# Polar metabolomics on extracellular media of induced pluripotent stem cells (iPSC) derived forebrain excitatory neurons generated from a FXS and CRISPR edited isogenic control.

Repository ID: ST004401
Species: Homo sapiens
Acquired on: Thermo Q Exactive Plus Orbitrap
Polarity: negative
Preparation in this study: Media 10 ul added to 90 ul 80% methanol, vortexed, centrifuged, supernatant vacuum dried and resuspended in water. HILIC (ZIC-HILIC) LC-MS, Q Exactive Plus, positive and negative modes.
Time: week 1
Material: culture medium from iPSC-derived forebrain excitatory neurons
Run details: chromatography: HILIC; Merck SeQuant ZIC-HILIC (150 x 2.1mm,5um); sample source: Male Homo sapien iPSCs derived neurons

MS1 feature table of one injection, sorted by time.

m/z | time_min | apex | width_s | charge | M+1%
123.030 | 13.09 | 3.4e4 | 7 | - | -
246.100 | 13.09 | 3.0e4 | 6 | - | -
126.935 | 13.11 | 2.9e5 | 7 | - | -
117.020 | 13.11 | 1.0e5 | 14 | - | -
94.003 | 13.11 | 1.0e5 | 10 | - | -
146.054 | 13.11 | 7.0e4 | 10 | - | -
211.073 | 13.11 | 6.9e4 | 14 | - | -
134.071 | 13.11 | 6.5e4 | 12 | - | -
104.024 | 13.11 | 6.1e4 | 4 | - | -
159.030 | 13.11 | 6.1e4 | 14 | - | -
76.003 | 13.11 | 5.7e4 | 7 | - | -
137.046 | 13.11 | 5.6e4 | 10 | - | -
218.068 | 13.11 | 4.5e4 | 10 | - | -
84.019 | 13.11 | 3.8e4 | 12 | - | -
174.041 | 13.11 | 3.7e4 | 6 | - | -
196.903 | 13.11 | 3.6e4 | 45 | - | -
79.029 | 13.11 | 3.4e4 | 12 | - | -
97.003 | 13.11 | 3.3e4 | 9 | - | -
178.073 | 13.11 | 3.3e4 | 6 | - | -
341.192 | 13.16 | 5.0e4 | 20 | - | -
174.954 | 13.16 | 3.3e4 | 12 | - | -
117.055 | 13.16 | 3.0e4 | 6 | - | -
118.050 | 13.19 | 1.8e5 | 14 | - | -
178.059 | 13.21 | 1.5e5 | 23 | - | -
105.935 | 13.21 | 1.1e5 | 112 | - | -
253.077 | 13.21 | 6.3e4 | 30 | - | -
269.055 | 13.21 | 4.8e4 | 26 | - | -
125.899 | 13.21 | 4.2e4 | 9 | - | -
83.013 | 13.21 | 3.4e4 | 22 | - | -
241.092 | 13.21 | 3.2e4 | 22 | - | -
239.040 | 13.22 | 3.3e4 | 26 | - | -
258.082 | 13.23 | 1.4e5 | 19 | 1 | 10
263.125 | 13.23 | 1.2e5 | 22 | - | -
229.062 | 13.23 | 9.9e4 | 26 | - | -
391.180 | 13.23 | 7.1e4 | 19 | 1 | 16
174.101 | 13.23 | 7.0e4 | 19 | - | -
301.051 | 13.23 | 6.6e4 | 27 | - | -
103.039 | 13.23 | 4.3e4 | 9 | - | -
91.039 | 13.23 | 4.1e4 | 45 | - | -
115.029 | 13.26 | 4.5e4 | 10 | - | -
